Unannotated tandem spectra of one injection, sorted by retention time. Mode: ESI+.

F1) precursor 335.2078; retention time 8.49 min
299.196 ... 3%; 271.204 ... 5%; 253.197 ... 4%; 214.127 ... 5%; 213.126 ... 11%; 195.133 ... 4%; 177.119 ... 4%; 169.097 ... 4%; 161.095 ... 3%; 160.117 ... 3%; 159.116 ... 5%; 157.099 ... 6%; 151.107 ... 3%; 145.100 ... 9%; 131.085 ... 4%; 122.104 ... 14%; 121.102 ... 100%; 119.086 ... 11%; 107.087 ... 6%; 105.068 ... 7%; 99.077 ... 3%; 93.069 ... 19%; 91.057 ... 4%; 81.073 ... 3%; 79.055 ... 6%; 77.037 ... 4%; 71.046 ... 4%

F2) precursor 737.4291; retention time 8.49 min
431.040 ... 6%; 387.155 ... 7%; 384.223 ... 6%; 370.225 ... 15%; 369.227 ... 55%; 368.282 ... 10%; 368.226 ... 8%; 352.222 ... 22%; 351.218 ... 100%; 350.208 ... 13%; 349.204 ... 39%; 336.223 ... 12%; 335.220 ... 23%; 334.215 ... 18%; 333.203 ... 96%; 331.190 ... 8%; 319.233 ... 10%; 318.203 ... 8%; 317.203 ... 7%; 315.191 ... 40%; 306.216 ... 8%; 305.221 ... 9%; 299.190 ... 12%; 297.184 ... 17%; 287.206 ... 7%; 207.133 ... 6%; 199.101 ... 6%; 119.087 ... 8%

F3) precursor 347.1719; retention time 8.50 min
329.173 ... 27%; 257.115 ... 10%; 241.118 ... 9%; 239.106 ... 11%; 211.109 ... 19%; 187.109 ... 10%; 177.091 ... 21%; 173.097 ... 14%; 169.088 ... 35%; 165.089 ... 17%; 163.073 ... 10%; 159.113 ... 11%; 159.082 ... 11%; 153.088 ... 12%; 151.076 ... 100%; 149.094 ... 10%; 147.079 ... 13%; 135.080 ... 25%; 133.065 ... 14%; 123.080 ... 19%; 119.085 ... 18%; 109.062 ... 13%; 109.028 ... 30%; 107.086 ... 15%; 105.071 ... 21%; 93.069 ... 15%; 81.070 ... 15%; 71.049 ... 13%

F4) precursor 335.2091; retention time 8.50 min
299.193 ... 4%; 213.132 ... 11%; 205.119 ... 4%; 187.112 ... 4%; 185.132 ... 5%; 161.134 ... 3%; 159.119 ... 6%; 157.099 ... 4%; 145.099 ... 8%; 135.082 ... 4%; 122.105 ... 9%; 121.101 ... 100%; 119.086 ... 11%; 109.101 ... 4%; 107.084 ... 5%; 105.067 ... 7%; 99.078 ... 3%; 95.083 ... 4%; 93.070 ... 18%; 81.068 ... 3%

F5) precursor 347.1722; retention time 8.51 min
329.175 ... 27%; 283.171 ... 10%; 211.111 ... 15%; 205.126 ... 10%; 195.108 ... 10%; 187.117 ... 11%; 177.094 ... 11%; 173.092 ... 12%; 169.087 ... 36%; 165.092 ... 15%; 159.084 ... 10%; 153.092 ... 11%; 151.076 ... 100%; 147.080 ... 10%; 135.082 ... 30%; 133.066 ... 14%; 123.080 ... 33%; 119.084 ... 16%; 109.064 ... 24%; 109.029 ... 35%; 107.084 ... 22%; 105.071 ... 18%; 95.050 ... 11%; 93.070 ... 19%; 81.070 ... 13%; 81.033 ... 9%; 79.053 ... 13%; 71.048 ... 9%

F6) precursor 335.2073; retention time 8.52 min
299.201 ... 3%; 297.185 ... 3%; 213.128 ... 13%; 209.139 ... 3%; 195.120 ... 4%; 187.115 ... 3%; 183.116 ... 4%; 159.119 ... 8%; 157.099 ... 5%; 145.102 ... 4%; 133.097 ... 4%; 123.111 ... 3%; 123.081 ... 5%; 122.107 ... 9%; 121.101 ... 100%; 119.088 ... 7%; 109.101 ... 3%; 109.066 ... 5%; 107.087 ... 4%; 105.067 ... 6%; 95.048 ... 3%; 93.071 ... 13%; 81.069 ... 5%; 79.051 ... 4%

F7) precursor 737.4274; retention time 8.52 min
378.181 ... 4%; 370.222 ... 13%; 369.231 ... 65%; 368.243 ... 4%; 352.218 ... 30%; 351.216 ... 100%; 350.214 ... 14%; 349.198 ... 14%; 335.226 ... 12%; 334.210 ... 18%; 333.206 ... 93%; 331.194 ... 9%; 319.188 ... 5%; 317.205 ... 7%; 316.196 ... 9%; 315.196 ... 33%; 305.212 ... 9%; 299.195 ... 4%; 298.192 ... 6%; 297.185 ... 12%; 287.197 ... 11%; 269.199 ... 4%; 189.148 ... 4%; 179.106 ... 6%; 135.114 ... 4%; 121.103 ... 6%; 119.085 ... 7%; 81.077 ... 5%

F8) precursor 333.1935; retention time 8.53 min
299.206 ... 6%; 297.189 ... 5%; 269.187 ... 7%; 229.119 ... 6%; 213.127 ... 14%; 211.112 ... 11%; 205.126 ... 12%; 187.111 ... 16%; 185.131 ... 7%; 177.126 ... 10%; 163.080 ... 5%; 159.113 ... 16%; 151.075 ... 6%; 145.103 ... 7%; 137.095 ... 8%; 135.081 ... 9%; 133.100 ... 6%; 133.065 ... 6%; 121.102 ... 100%; 119.086 ... 17%; 111.081 ... 6%; 109.063 ... 6%; 107.084 ... 7%; 105.072 ... 7%; 93.070 ... 25%; 81.069 ... 9%; 79.054 ... 7%; 71.050 ... 7%

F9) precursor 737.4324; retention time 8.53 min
370.229 ... 24%; 369.232 ... 61%; 367.201 ... 5%; 353.236 ... 5%; 352.224 ... 26%; 351.215 ... 77%; 350.206 ... 6%; 349.200 ... 15%; 347.198 ... 6%; 335.222 ... 19%; 334.210 ... 18%; 333.207 ... 100%; 332.188 ... 7%; 331.198 ... 4%; 318.228 ... 6%; 317.207 ... 6%; 316.197 ... 8%; 315.194 ... 43%; 313.182 ... 4%; 305.214 ... 10%; 297.185 ... 17%; 293.259 ... 4%; 287.200 ... 10%; 279.179 ... 5%; 269.187 ... 5%; 211.131 ... 4%; 121.101 ... 5%; 119.084 ... 6%

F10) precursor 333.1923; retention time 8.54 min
297.180 ... 9%; 279.204 ... 6%; 229.124 ... 8%; 215.140 ... 6%; 213.126 ... 13%; 211.117 ... 10%; 205.122 ... 20%; 199.151 ... 8%; 187.109 ... 6%; 177.128 ... 6%; 175.111 ... 6%; 159.117 ... 9%; 157.100 ... 6%; 153.090 ... 6%; 145.099 ... 13%; 137.095 ... 14%; 135.078 ... 12%; 121.101 ... 100%; 121.065 ... 7%; 119.089 ... 16%; 109.101 ... 7%; 109.062 ... 6%; 107.085 ... 10%; 105.072 ... 5%; 93.070 ... 25%; 91.052 ... 7%; 81.072 ... 7%; 71.049 ... 8%

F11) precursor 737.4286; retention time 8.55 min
371.255 ... 6%; 371.218 ... 4%; 370.231 ... 9%; 369.224 ... 70%; 368.242 ... 7%; 353.182 ... 4%; 352.219 ... 16%; 351.216 ... 100%; 350.207 ... 4%; 349.196 ... 17%; 335.266 ... 6%; 335.222 ... 17%; 334.206 ... 22%; 333.207 ... 74%; 332.204 ... 4%; 331.189 ... 7%; 317.205 ... 7%; 316.210 ... 4%; 315.196 ... 33%; 312.199 ... 4%; 305.211 ... 9%; 299.236 ... 4%; 298.203 ... 6%; 297.183 ... 19%; 289.209 ... 5%; 287.276 ... 4%; 121.099 ... 4%; 119.089 ... 4%

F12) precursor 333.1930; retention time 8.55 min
297.185 ... 15%; 213.127 ... 9%; 211.110 ... 16%; 205.125 ... 23%; 199.112 ... 8%; 187.113 ... 21%; 177.127 ... 8%; 175.105 ... 10%; 173.095 ... 8%; 159.114 ... 23%; 159.079 ... 8%; 153.087 ... 9%; 145.099 ... 11%; 137.096 ... 20%; 135.077 ... 14%; 133.065 ... 14%; 131.085 ... 8%; 121.101 ... 100%; 119.087 ... 22%; 117.068 ... 9%; 109.067 ... 10%; 107.084 ... 15%; 105.069 ... 12%; 95.086 ... 9%; 93.070 ... 24%; 91.052 ... 9%; 81.069 ... 15%; 79.051 ... 9%

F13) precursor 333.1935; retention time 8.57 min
297.185 ... 12%; 229.121 ... 13%; 213.125 ... 13%; 211.113 ... 18%; 205.124 ... 22%; 195.119 ... 11%; 189.087 ... 14%; 187.112 ... 29%; 177.125 ... 11%; 163.111 ... 12%; 161.114 ... 15%; 159.118 ... 24%; 151.107 ... 13%; 147.079 ... 11%; 145.102 ... 11%; 137.096 ... 22%; 137.059 ... 19%; 135.078 ... 24%; 133.066 ... 11%; 123.079 ... 15%; 121.102 ... 100%; 119.087 ... 29%; 109.066 ... 20%; 107.085 ... 21%; 105.070 ... 16%; 93.071 ... 29%; 91.055 ... 16%; 81.071 ... 15%

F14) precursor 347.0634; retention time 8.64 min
333.055 ... 16%; 332.052 ... 100%; 318.031 ... 8%; 317.029 ... 56%; 227.105 ... 3%; 151.075 ... 7%; 135.080 ... 7%; 119.085 ... 3%; 107.085 ... 3%

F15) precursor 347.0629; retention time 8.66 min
334.064 ... 3%; 333.057 ... 21%; 332.054 ... 100%; 319.037 ... 3%; 318.032 ... 10%; 317.031 ... 67%; 151.076 ... 5%; 137.095 ... 3%; 135.082 ... 6%; 133.064 ... 4%; 131.085 ... 3%; 119.084 ... 4%

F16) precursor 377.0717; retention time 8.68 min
363.061 ... 20%; 362.054 ... 58%; 361.052 ... 42%; 347.037 ... 28%; 345.057 ... 20%; 344.058 ... 100%; 329.039 ... 15%; 327.115 ... 18%; 327.052 ... 37%; 319.054 ... 28%; 285.198 ... 16%; 186.024 ... 15%; 183.029 ... 20%; 165.090 ... 15%; 159.113 ... 23%; 151.073 ... 16%; 141.080 ... 21%; 131.087 ... 15%; 127.074 ... 20%; 121.065 ... 15%; 120.090 ... 15%; 119.082 ... 24%; 95.084 ... 18%; 91.056 ... 17%

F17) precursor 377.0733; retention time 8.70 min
363.072 ... 8%; 362.066 ... 59%; 361.056 ... 51%; 360.127 ... 5%; 347.034 ... 22%; 346.046 ... 5%; 345.056 ... 20%; 344.052 ... 100%; 343.046 ... 7%; 329.061 ... 8%; 327.051 ... 15%; 326.040 ... 8%; 320.102 ... 5%; 320.049 ... 8%; 319.050 ... 15%; 316.060 ... 20%; 301.030 ... 11%; 299.056 ... 6%; 286.088 ... 5%; 259.167 ... 9%; 249.109 ... 7%; 240.149 ... 6%; 207.053 ... 6%; 179.064 ... 5%; 165.090 ... 5%; 125.027 ... 7%; 119.088 ... 9%

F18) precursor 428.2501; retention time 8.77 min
316.195 ... 8%; 315.193 ... 25%; 314.191 ... 5%; 298.193 ... 8%; 297.182 ... 36%; 279.173 ... 11%; 269.250 ... 6%; 269.190 ... 8%; 251.179 ... 7%; 229.123 ... 6%; 227.108 ... 5%; 213.135 ... 5%; 211.109 ... 20%; 205.137 ... 5%; 199.097 ... 8%; 197.127 ... 10%; 183.115 ... 6%; 179.105 ... 11%; 163.109 ... 6%; 161.108 ... 5%; 159.117 ... 8%; 157.100 ... 11%; 145.104 ... 8%; 135.082 ... 10%; 134.133 ... 5%; 120.091 ... 8%; 119.084 ... 100%; 117.074 ... 5%

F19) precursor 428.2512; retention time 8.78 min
316.184 ... 6%; 315.196 ... 23%; 313.178 ... 5%; 299.166 ... 4%; 298.183 ... 9%; 297.184 ... 27%; 279.178 ... 7%; 269.194 ... 15%; 251.177 ... 4%; 225.133 ... 5%; 211.111 ... 17%; 201.138 ... 4%; 200.101 ... 4%; 199.116 ... 7%; 197.121 ... 10%; 179.107 ... 17%; 166.106 ... 4%; 163.138 ... 5%; 161.095 ... 5%; 145.100 ... 10%; 136.076 ... 4%; 135.113 ... 4%; 135.077 ... 5%; 133.098 ... 4%; 120.092 ... 6%; 119.085 ... 100%; 118.075 ... 4%; 105.070 ... 4%

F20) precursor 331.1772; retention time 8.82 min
261.112 ... 31%; 215.104 ... 27%; 211.113 ... 26%; 205.121 ... 37%; 187.112 ... 37%; 177.092 ... 53%; 165.089 ... 38%; 163.075 ... 47%; 161.097 ... 32%; 159.118 ... 70%; 159.082 ... 42%; 149.096 ... 27%; 147.079 ... 57%; 145.102 ... 23%; 135.081 ... 100%; 131.089 ... 24%; 123.042 ... 23%; 121.100 ... 63%; 121.063 ... 40%; 119.085 ... 63%; 107.085 ... 50%; 105.069 ... 62%; 95.086 ... 31%; 93.071 ... 67%; 91.055 ... 32%; 81.069 ... 31%; 79.054 ... 43%; 69.069 ... 51%

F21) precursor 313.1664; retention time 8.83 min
295.161 ... 5%; 229.118 ... 4%; 211.116 ... 9%; 197.093 ... 4%; 185.097 ... 4%; 183.115 ... 5%; 183.085 ... 4%; 169.099 ... 5%; 161.093 ... 5%; 159.089 ... 6%; 157.101 ... 4%; 149.094 ... 16%; 148.087 ... 59%; 147.082 ... 20%; 145.104 ... 7%; 143.084 ... 4%; 139.068 ... 4%; 135.075 ... 8%; 133.067 ... 4%; 130.079 ... 5%; 129.073 ... 4%; 121.103 ... 5%; 119.085 ... 100%; 109.105 ... 5%; 105.069 ... 14%; 93.071 ... 6%; 91.059 ... 7%; 81.073 ... 5%

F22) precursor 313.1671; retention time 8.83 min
297.197 ... 4%; 278.151 ... 4%; 244.103 ... 4%; 212.116 ... 4%; 211.110 ... 7%; 209.130 ... 6%; 197.130 ... 8%; 195.112 ... 6%; 187.112 ... 5%; 185.131 ... 5%; 160.090 ... 5%; 159.110 ... 8%; 159.080 ... 16%; 157.100 ... 8%; 155.112 ... 4%; 149.092 ... 10%; 148.088 ... 48%; 147.085 ... 11%; 145.108 ... 9%; 133.065 ... 5%; 120.088 ... 7%; 119.085 ... 100%; 107.082 ... 4%; 105.066 ... 12%; 95.089 ... 4%; 93.069 ... 5%; 91.051 ... 7%; 79.051 ... 5%

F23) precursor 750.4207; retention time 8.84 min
386.242 ... 4%; 385.245 ... 11%; 384.234 ... 51%; 366.219 ... 4%; 349.206 ... 8%; 333.194 ... 3%; 332.198 ... 23%; 331.192 ... 100%

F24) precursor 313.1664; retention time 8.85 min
269.204 ... 9%; 211.144 ... 13%; 211.113 ... 12%; 195.124 ... 10%; 187.106 ... 12%; 185.097 ... 7%; 182.107 ... 11%; 171.116 ... 7%; 161.094 ... 15%; 159.116 ... 15%; 159.081 ... 27%; 157.096 ... 8%; 155.082 ... 10%; 150.091 ... 8%; 149.091 ... 17%; 148.087 ... 69%; 147.080 ... 18%; 145.099 ... 13%; 135.084 ... 11%; 133.064 ... 9%; 121.099 ... 8%; 119.084 ... 100%; 109.068 ... 8%; 105.069 ... 16%; 93.067 ... 12%; 91.058 ... 9%; 81.070 ... 7%; 69.074 ... 8%

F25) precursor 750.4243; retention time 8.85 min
595.710 ... 3%; 385.247 ... 9%; 384.238 ... 48%; 382.218 ... 4%; 367.209 ... 6%; 366.225 ... 6%; 365.200 ... 9%; 349.202 ... 8%; 347.181 ... 4%; 333.195 ... 11%; 332.193 ... 31%; 331.295 ... 3%; 331.191 ... 100%; 313.177 ... 3%; 303.193 ... 3%; 167.107 ... 3%

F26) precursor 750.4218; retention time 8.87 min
712.625 ... 4%; 669.888 ... 4%; 389.183 ... 5%; 386.236 ... 4%; 385.235 ... 9%; 384.240 ... 42%; 382.234 ... 4%; 367.272 ... 4%; 367.208 ... 9%; 366.224 ... 13%; 365.203 ... 12%; 355.111 ... 4%; 352.256 ... 3%; 350.193 ... 8%; 349.258 ... 5%; 349.197 ... 13%; 347.192 ... 8%; 333.211 ... 6%; 332.189 ... 25%; 331.189 ... 100%; 313.178 ... 6%; 167.102 ... 4%

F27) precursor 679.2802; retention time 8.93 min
339.106 ... 9%; 331.192 ... 5%; 319.215 ... 6%; 317.222 ... 6%; 310.104 ... 6%; 309.301 ... 7%; 309.092 ... 49%; 293.084 ... 9%; 292.084 ... 26%; 291.089 ... 100%; 273.073 ... 9%; 245.089 ... 11%; 215.056 ... 6%; 209.156 ... 10%; 191.139 ... 22%; 178.056 ... 12%; 177.056 ... 97%; 167.033 ... 86%; 145.037 ... 10%; 133.101 ... 6%; 97.027 ... 35%

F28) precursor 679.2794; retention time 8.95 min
399.182 ... 5%; 340.096 ... 6%; 339.106 ... 5%; 333.203 ... 7%; 331.206 ... 6%; 313.154 ... 5%; 310.100 ... 7%; 309.095 ... 46%; 297.191 ... 6%; 293.108 ... 7%; 292.089 ... 14%; 291.086 ... 73%; 287.191 ... 6%; 273.075 ... 9%; 263.116 ... 5%; 245.085 ... 8%; 217.085 ... 5%; 209.154 ... 34%; 192.152 ... 7%; 191.142 ... 15%; 178.070 ... 6%; 177.053 ... 100%; 168.035 ... 9%; 167.033 ... 90%; 149.020 ... 5%; 133.102 ... 13%; 97.028 ... 31%

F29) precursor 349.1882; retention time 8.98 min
297.178 ... 15%; 227.108 ... 22%; 211.109 ... 44%; 205.120 ... 29%; 189.087 ... 15%; 187.114 ... 19%; 177.091 ... 15%; 175.110 ... 14%; 173.093 ... 39%; 167.106 ... 24%; 165.089 ... 66%; 161.097 ... 17%; 153.087 ... 16%; 151.075 ... 37%; 147.079 ... 37%; 137.093 ... 20%; 135.080 ... 47%; 133.100 ... 18%; 133.063 ... 16%; 123.081 ... 27%; 121.101 ... 47%; 119.085 ... 100%; 109.098 ... 16%; 109.064 ... 22%; 107.085 ... 33%; 93.068 ... 24%; 91.055 ... 15%; 81.069 ... 16%

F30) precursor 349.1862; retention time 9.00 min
227.110 ... 21%; 213.125 ... 14%; 211.110 ... 22%; 205.123 ... 17%; 199.113 ... 15%; 187.111 ... 27%; 177.091 ... 24%; 173.096 ... 27%; 167.109 ... 17%; 165.091 ... 57%; 161.095 ... 16%; 159.117 ... 20%; 159.080 ... 13%; 157.101 ... 13%; 153.088 ... 15%; 151.074 ... 36%; 147.080 ... 51%; 137.095 ... 27%; 135.078 ... 56%; 123.079 ... 30%; 121.102 ... 43%; 119.085 ... 100%; 109.063 ... 13%; 107.085 ... 28%; 105.071 ... 15%; 95.085 ... 14%; 93.071 ... 17%; 91.055 ... 18%

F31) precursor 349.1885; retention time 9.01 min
297.181 ... 17%; 227.107 ... 32%; 211.113 ... 19%; 205.123 ... 27%; 187.111 ... 16%; 177.089 ... 21%; 175.110 ... 13%; 173.094 ... 33%; 167.105 ... 19%; 165.090 ... 69%; 159.119 ... 18%; 153.091 ... 18%; 151.076 ... 37%; 147.082 ... 45%; 145.101 ... 17%; 137.096 ... 22%; 135.080 ... 52%; 131.086 ... 14%; 123.079 ... 20%; 121.102 ... 50%; 119.086 ... 100%; 109.102 ... 14%; 109.065 ... 23%; 107.085 ... 20%; 105.069 ... 15%; 95.086 ... 14%; 93.071 ... 18%; 71.050 ... 18%

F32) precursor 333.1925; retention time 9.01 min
315.194 ... 6%; 297.181 ... 13%; 269.183 ... 6%; 211.113 ... 14%; 205.120 ... 12%; 189.089 ... 7%; 187.109 ... 19%; 177.124 ... 10%; 175.109 ... 6%; 173.125 ... 5%; 173.099 ... 6%; 161.130 ... 6%; 161.099 ... 7%; 159.117 ... 16%; 151.077 ... 6%; 145.100 ... 7%; 137.094 ... 7%; 135.079 ... 15%; 133.068 ... 6%; 122.103 ... 7%; 121.101 ... 100%; 119.085 ... 24%; 109.064 ... 10%; 107.087 ... 10%; 105.070 ... 14%; 93.070 ... 19%; 91.054 ... 8%; 71.050 ... 7%

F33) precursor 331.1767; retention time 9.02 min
297.186 ... 11%; 227.107 ... 11%; 211.109 ... 21%; 205.122 ... 21%; 187.109 ... 20%; 175.108 ... 9%; 173.098 ... 13%; 161.095 ... 14%; 159.115 ... 21%; 157.100 ... 11%; 151.072 ... 9%; 147.084 ... 11%; 145.103 ... 11%; 137.096 ... 12%; 135.079 ... 34%; 133.064 ... 11%; 131.084 ... 10%; 121.101 ... 100%; 121.065 ... 10%; 119.084 ... 45%; 111.080 ... 10%; 109.064 ... 15%; 107.089 ... 8%; 105.070 ... 10%; 95.085 ... 8%; 93.069 ... 26%; 91.055 ... 11%; 81.072 ... 9%

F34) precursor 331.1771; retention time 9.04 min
297.182 ... 22%; 241.124 ... 14%; 229.125 ... 14%; 227.108 ... 18%; 211.109 ... 16%; 205.122 ... 26%; 199.112 ... 19%; 187.111 ... 26%; 161.099 ... 23%; 159.118 ... 24%; 157.104 ... 15%; 151.075 ... 24%; 149.097 ... 14%; 149.060 ... 14%; 145.101 ... 15%; 137.097 ... 16%; 135.080 ... 40%; 133.066 ... 16%; 131.084 ... 18%; 123.081 ... 16%; 121.100 ... 100%; 119.086 ... 53%; 109.063 ... 19%; 107.084 ... 26%; 105.068 ... 23%; 93.072 ... 26%; 91.054 ... 20%; 81.070 ... 15%

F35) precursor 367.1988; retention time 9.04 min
315.196 ... 25%; 313.175 ... 22%; 297.182 ... 22%; 243.141 ... 16%; 211.109 ... 19%; 205.124 ... 35%; 187.111 ... 36%; 183.118 ... 18%; 177.128 ... 21%; 177.090 ... 16%; 167.109 ... 22%; 165.088 ... 24%; 161.099 ... 20%; 159.115 ... 24%; 159.082 ... 16%; 153.092 ... 27%; 149.094 ... 22%; 143.092 ... 19%; 137.098 ... 16%; 135.079 ... 53%; 121.100 ... 64%; 119.085 ... 100%; 109.068 ... 19%; 107.088 ... 26%; 105.070 ... 15%; 93.070 ... 39%; 91.054 ... 19%; 81.071 ... 18%

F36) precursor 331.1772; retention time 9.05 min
297.180 ... 20%; 213.127 ... 20%; 211.117 ... 24%; 205.123 ... 37%; 187.113 ... 44%; 177.126 ... 20%; 177.090 ... 17%; 165.092 ... 20%; 163.077 ... 21%; 161.095 ... 40%; 159.114 ... 56%; 151.074 ... 24%; 149.093 ... 19%; 147.078 ... 30%; 145.099 ... 34%; 137.101 ... 21%; 137.058 ... 19%; 135.080 ... 55%; 133.097 ... 22%; 133.066 ... 19%; 131.084 ... 33%; 121.101 ... 100%; 119.087 ... 72%; 109.067 ... 21%; 105.070 ... 41%; 93.071 ... 41%; 91.053 ... 24%; 81.071 ... 31%

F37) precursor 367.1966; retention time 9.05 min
315.192 ... 21%; 313.171 ... 16%; 297.191 ... 20%; 243.136 ... 13%; 227.120 ... 15%; 223.141 ... 13%; 211.110 ... 20%; 205.121 ... 35%; 187.115 ... 15%; 177.124 ... 20%; 173.097 ... 15%; 167.104 ... 16%; 165.094 ... 18%; 161.099 ... 19%; 159.116 ... 24%; 153.090 ... 33%; 149.095 ... 14%; 147.082 ... 13%; 135.079 ... 48%; 133.068 ... 14%; 125.096 ... 17%; 121.101 ... 52%; 119.085 ... 100%; 107.084 ... 33%; 105.070 ... 13%; 97.062 ... 14%; 95.082 ... 14%; 93.068 ... 32%

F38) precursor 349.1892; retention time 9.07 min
295.174 ... 21%; 227.109 ... 22%; 211.108 ... 20%; 205.124 ... 37%; 187.111 ... 23%; 183.112 ... 19%; 177.128 ... 17%; 175.109 ... 21%; 165.092 ... 38%; 161.131 ... 21%; 161.098 ... 17%; 159.115 ... 29%; 153.090 ... 20%; 151.075 ... 32%; 149.096 ... 18%; 147.084 ... 17%; 137.096 ... 25%; 135.081 ... 49%; 131.088 ... 17%; 121.101 ... 100%; 121.064 ... 18%; 119.085 ... 68%; 109.064 ... 20%; 107.085 ... 37%; 105.071 ... 20%; 95.049 ... 23%; 93.071 ... 31%; 81.070 ... 18%

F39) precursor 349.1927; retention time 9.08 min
313.174 ... 21%; 297.182 ... 21%; 267.173 ... 18%; 205.122 ... 20%; 187.108 ... 29%; 183.115 ... 24%; 179.107 ... 19%; 175.111 ... 19%; 165.094 ... 30%; 163.075 ... 17%; 161.131 ... 22%; 159.115 ... 26%; 157.104 ... 18%; 153.092 ... 30%; 151.073 ... 31%; 147.081 ... 28%; 137.096 ... 23%; 135.082 ... 41%; 133.066 ... 18%; 121.101 ... 100%; 119.084 ... 69%; 109.065 ... 27%; 107.085 ... 44%; 105.070 ... 29%; 95.086 ... 22%; 93.070 ... 43%; 91.056 ... 21%; 81.069 ... 17%

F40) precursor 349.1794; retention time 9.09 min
313.178 ... 31%; 297.177 ... 22%; 245.116 ... 18%; 243.131 ... 17%; 229.120 ... 23%; 215.141 ... 18%; 211.108 ... 30%; 205.122 ... 22%; 187.114 ... 25%; 165.092 ... 40%; 161.134 ... 23%; 159.114 ... 41%; 159.078 ... 20%; 153.090 ... 29%; 151.076 ... 34%; 149.098 ... 19%; 147.084 ... 18%; 135.082 ... 57%; 121.101 ... 100%; 121.064 ... 22%; 119.085 ... 82%; 109.066 ... 18%; 107.086 ... 49%; 105.069 ... 20%; 95.048 ... 27%; 93.070 ... 28%; 91.055 ... 18%; 81.069 ... 26%

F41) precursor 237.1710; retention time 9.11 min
219.174 ... 37%; 204.152 ... 22%; 189.129 ... 11%; 163.111 ... 26%; 162.135 ... 7%; 161.130 ... 21%; 161.093 ... 8%; 159.115 ... 6%; 150.096 ... 8%; 149.096 ... 100%; 145.105 ... 7%; 136.119 ... 9%; 135.116 ... 20%; 135.083 ... 11%; 123.117 ... 45%; 121.103 ... 19%; 119.086 ... 7%; 111.081 ... 37%; 109.104 ... 17%; 107.087 ... 11%; 97.060 ... 10%; 95.088 ... 6%; 93.068 ... 18%; 91.055 ... 7%; 81.069 ... 27%; 77.040 ... 9%; 67.057 ... 6%; 56.903 ... 6%

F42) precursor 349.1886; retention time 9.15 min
313.181 ... 35%; 245.117 ... 30%; 205.120 ... 23%; 199.109 ... 41%; 187.108 ... 25%; 175.112 ... 33%; 173.097 ... 26%; 165.091 ... 35%; 163.072 ... 25%; 161.095 ... 32%; 159.117 ... 28%; 159.080 ... 34%; 151.077 ... 47%; 149.093 ... 30%; 147.080 ... 45%; 137.096 ... 44%; 135.080 ... 100%; 133.103 ... 27%; 123.079 ... 24%; 121.101 ... 42%; 119.085 ... 71%; 109.102 ... 29%; 109.064 ... 41%; 107.086 ... 48%; 105.070 ... 40%; 93.070 ... 53%; 91.055 ... 36%; 81.069 ... 49%

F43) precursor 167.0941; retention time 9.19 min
121.103 ... 19%; 119.087 ... 6%; 115.076 ... 7%; 112.083 ... 5%; 111.078 ... 8%; 107.084 ... 5%; 106.074 ... 6%; 105.076 ... 11%; 105.044 ... 5%; 95.050 ... 6%; 94.071 ... 8%; 93.071 ... 100%; 92.059 ... 7%; 91.055 ... 30%; 81.070 ... 8%; 79.055 ... 17%; 77.038 ... 46%; 75.064 ... 6%

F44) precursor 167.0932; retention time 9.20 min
121.101 ... 13%; 119.086 ... 6%; 111.080 ... 18%; 111.035 ... 3%; 105.071 ... 8%; 105.046 ... 4%; 95.047 ... 6%; 94.073 ... 5%; 93.071 ... 100%; 92.055 ... 3%; 91.054 ... 44%; 81.073 ... 6%; 79.054 ... 13%; 77.039 ... 26%; 75.044 ... 3%; 53.043 ... 3%

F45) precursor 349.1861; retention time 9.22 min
331.193 ... 40%; 313.184 ... 34%; 295.167 ... 27%; 285.187 ... 19%; 267.174 ... 32%; 221.120 ... 67%; 205.121 ... 21%; 203.106 ... 55%; 187.110 ... 21%; 179.106 ... 19%; 165.088 ... 22%; 161.130 ... 21%; 161.094 ... 24%; 151.075 ... 69%; 149.093 ... 20%; 149.060 ... 60%; 147.080 ... 25%; 137.096 ... 100%; 135.080 ... 77%; 131.084 ... 20%; 121.100 ... 38%; 119.087 ... 39%; 109.065 ... 19%; 107.085 ... 28%; 105.070 ... 26%; 93.070 ... 39%; 81.069 ... 19%; 69.034 ... 31%

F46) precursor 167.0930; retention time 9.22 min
121.102 ... 12%; 111.080 ... 13%; 105.070 ... 6%; 105.045 ... 4%; 95.049 ... 4%; 94.073 ... 3%; 93.070 ... 100%; 92.056 ... 3%; 91.054 ... 36%; 81.071 ... 5%; 79.053 ... 14%; 78.045 ... 3%; 77.038 ... 44%; 69.033 ... 3%

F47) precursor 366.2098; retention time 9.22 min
332.196 ... 30%; 331.189 ... 100%; 314.185 ... 18%; 313.179 ... 44%; 295.164 ... 18%; 267.177 ... 11%; 259.131 ... 12%; 239.131 ... 23%; 222.117 ... 12%; 221.119 ... 45%; 203.108 ... 20%; 195.105 ... 12%; 177.090 ... 11%; 175.110 ... 12%; 173.098 ... 10%; 165.093 ... 14%; 151.074 ... 39%; 149.094 ... 20%; 149.063 ... 10%; 137.096 ... 63%; 135.079 ... 15%; 133.102 ... 21%; 133.067 ... 10%; 121.105 ... 12%; 119.085 ... 16%; 107.087 ... 12%; 93.069 ... 22%; 69.036 ... 13%

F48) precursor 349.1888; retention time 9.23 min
331.193 ... 40%; 313.177 ... 42%; 295.170 ... 19%; 285.182 ... 20%; 267.175 ... 19%; 243.139 ... 19%; 239.129 ... 13%; 221.117 ... 60%; 211.110 ... 13%; 203.106 ... 62%; 189.125 ... 12%; 179.069 ... 17%; 175.113 ... 15%; 163.074 ... 12%; 159.113 ... 18%; 151.076 ... 57%; 149.060 ... 51%; 138.100 ... 14%; 137.096 ... 100%; 135.079 ... 45%; 121.102 ... 14%; 121.066 ... 14%; 119.086 ... 47%; 109.063 ... 22%; 107.087 ... 18%; 93.070 ... 29%; 81.069 ... 22%; 69.033 ... 28%

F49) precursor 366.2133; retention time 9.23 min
332.188 ... 29%; 331.190 ... 100%; 314.176 ... 15%; 313.177 ... 59%; 295.163 ... 29%; 267.167 ... 14%; 243.144 ... 15%; 239.127 ... 20%; 231.139 ... 11%; 221.116 ... 42%; 205.121 ... 10%; 203.107 ... 37%; 195.105 ... 10%; 175.110 ... 10%; 169.093 ... 9%; 151.074 ... 18%; 149.094 ... 13%; 149.059 ... 23%; 137.096 ... 57%; 135.080 ... 12%; 133.100 ... 10%; 131.086 ... 10%; 121.101 ... 12%; 119.085 ... 18%; 109.065 ... 16%; 107.085 ... 18%; 93.068 ... 26%; 81.069 ... 20%

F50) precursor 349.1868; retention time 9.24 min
332.195 ... 10%; 331.191 ... 38%; 313.178 ... 28%; 295.169 ... 16%; 285.182 ... 11%; 267.173 ... 22%; 243.138 ... 18%; 222.119 ... 11%; 221.117 ... 65%; 215.141 ... 11%; 203.106 ... 54%; 177.096 ... 10%; 175.110 ... 12%; 151.076 ... 65%; 149.059 ... 42%; 137.096 ... 100%; 137.061 ... 10%; 135.082 ... 24%; 123.081 ... 10%; 121.098 ... 21%; 119.085 ... 34%; 109.064 ... 15%; 107.087 ... 12%; 105.069 ... 14%; 93.069 ... 18%; 81.070 ... 14%; 71.048 ... 12%; 69.033 ... 29%

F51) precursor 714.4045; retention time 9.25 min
681.329 ... 3%; 366.222 ... 6%; 359.165 ... 3%; 350.207 ... 22%; 349.203 ... 100%; 332.187 ... 5%; 331.192 ... 29%; 313.191 ... 4%; 81.075 ... 3%

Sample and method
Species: Eremophila foliosissima
MS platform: micrOTOF-Q II
Run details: material: leaf extract; phylogenetic clade: h12; setting: eremean
Data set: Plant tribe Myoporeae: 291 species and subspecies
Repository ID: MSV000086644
